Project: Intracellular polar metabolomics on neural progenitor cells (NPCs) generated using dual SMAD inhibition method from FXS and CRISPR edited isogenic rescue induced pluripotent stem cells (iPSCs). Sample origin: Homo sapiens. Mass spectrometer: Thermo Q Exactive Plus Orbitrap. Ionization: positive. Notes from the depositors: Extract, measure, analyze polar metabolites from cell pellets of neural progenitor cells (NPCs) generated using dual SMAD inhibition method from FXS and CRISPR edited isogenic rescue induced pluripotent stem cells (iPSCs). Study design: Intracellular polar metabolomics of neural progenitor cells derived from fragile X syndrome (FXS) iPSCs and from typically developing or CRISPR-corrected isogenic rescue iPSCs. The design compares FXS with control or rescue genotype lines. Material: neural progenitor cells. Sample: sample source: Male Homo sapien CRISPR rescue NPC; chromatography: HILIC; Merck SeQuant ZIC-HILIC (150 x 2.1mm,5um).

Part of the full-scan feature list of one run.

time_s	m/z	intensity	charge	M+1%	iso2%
302	381.079	1.5e5	-	-	-
302	267.133	1.0e5	-	-	-
302	206.081	8.7e4	-	-	-
302	177.095	7.8e4	-	-	-
302	103.087	7.0e4	-	-	-
302	124.041	6.3e4	-	-	-
303	150.077	2.3e5	-	-	-
303	355.368	8.5e4	-	-	-
303	122.096	8.0e4	-	-	-
303	136.067	6.9e4	-	-	-
303	445.164	6.1e4	-	-	-
303	255.243	6.0e4	-	-	-
303	103.123	5.4e4	-	-	-
305	452.880	8.4e4	-	-	-
305	268.118	5.6e4	-	-	-
305	259.190	5.4e4	-	-	-
306	108.045	1.3e5	-	-	-
306	194.129	1.3e5	-	-	-
306	121.076	1.0e5	-	-	-
306	142.105	9.4e4	-	-	-
306	142.134	7.6e4	-	-	-
306	140.126	7.2e4	-	-	-
306	134.071	7.1e4	-	-	-
306	196.097	6.1e4	-	-	-
307	128.953	1.7e5	-	-	-
307	245.113	7.3e4	-	-	-
307	179.092	7.1e4	-	-	-
307	91.095	6.4e4	-	-	-
307	177.113	6.3e4	-	-	-
307	479.191	4.7e4	-	-	-
309	130.123	3.5e5	-	-	-
309	150.102	1.2e5	-	-	-
309	248.077	7.5e4	-	-	-
309	195.076	5.7e4	-	-	-
309	209.128	5.2e4	-	-	-
310	120.102	4.3e5	-	-	-
310	113.071	4.2e5	-	-	-
310	152.070	4.2e5	-	-	-
310	97.992	4.1e5	-	-	-
310	237.196	3.8e5	-	-	-
310	278.247	3.3e5	-	-	-
310	241.154	3.2e5	-	-	-
310	196.133	3.2e5	-	-	-
310	416.373	3.1e5	-	-	-
310	137.082	3.1e5	-	-	-
310	129.139	2.9e5	-	-	-
310	136.087	2.8e5	-	-	-
310	279.093	2.8e5	-	-	-
310	150.112	2.7e5	-	-	-
310	122.071	2.7e5	-	-	-
310	194.092	2.6e5	-	-	-
310	428.275	2.3e5	-	-	-
310	157.170	2.3e5	-	-	-
310	328.196	2.2e5	-	-	-
310	193.133	2.2e5	-	-	-
310	143.118	2.1e5	-	-	-
310	118.091	2.0e5	-	-	-
310	151.097	2.0e5	-	-	-
310	154.097	1.8e5	-	-	-
310	126.066	1.7e5	-	-	-
310	118.090	1.7e5	-	-	-
310	222.116	1.7e5	-	-	-
310	161.096	1.7e5	-	-	-
310	178.133	1.7e5	-	-	-
310	199.108	1.6e5	-	-	-
310	228.232	1.6e5	-	-	-
310	161.128	1.5e5	-	-	-
310	383.217	1.5e5	-	-	-
310	185.128	1.5e5	-	-	-
310	313.175	1.4e5	-	-	-
310	168.113	1.4e5	-	-	-
310	368.424	1.4e5	-	-	-
310	150.055	1.4e5	-	-	-
310	178.114	1.3e5	-	-	-
310	182.165	1.3e5	-	-	-
310	189.113	1.3e5	-	-	-
310	119.086	1.2e5	-	-	-
310	149.128	1.2e5	-	-	-
310	149.082	1.2e5	-	-	-
310	169.133	1.2e5	-	-	-
310	476.306	1.2e5	-	-	-
310	114.128	1.2e5	-	-	-
310	206.154	1.1e5	-	-	-
310	210.112	1.1e5	-	-	-
310	100.051	1.0e5	-	-	-
310	141.121	1.0e5	-	-	-
310	212.084	1.0e5	-	-	-
310	213.159	1.0e5	-	-	-
310	138.091	9.9e4	-	-	-
310	248.169	9.9e4	-	-	-
310	117.066	9.9e4	-	-	-
310	130.097	9.6e4	-	-	-
312	209.091	1.4e5	-	-	-
312	118.083	1.3e5	-	-	-
312	168.149	1.1e5	-	-	-
312	208.108	1.0e5	-	-	-
312	119.118	9.2e4	-	-	-
312	186.076	9.0e4	-	-	-
312	116.090	7.4e4	-	-	-
312	184.073	6.7e4	-	-	-
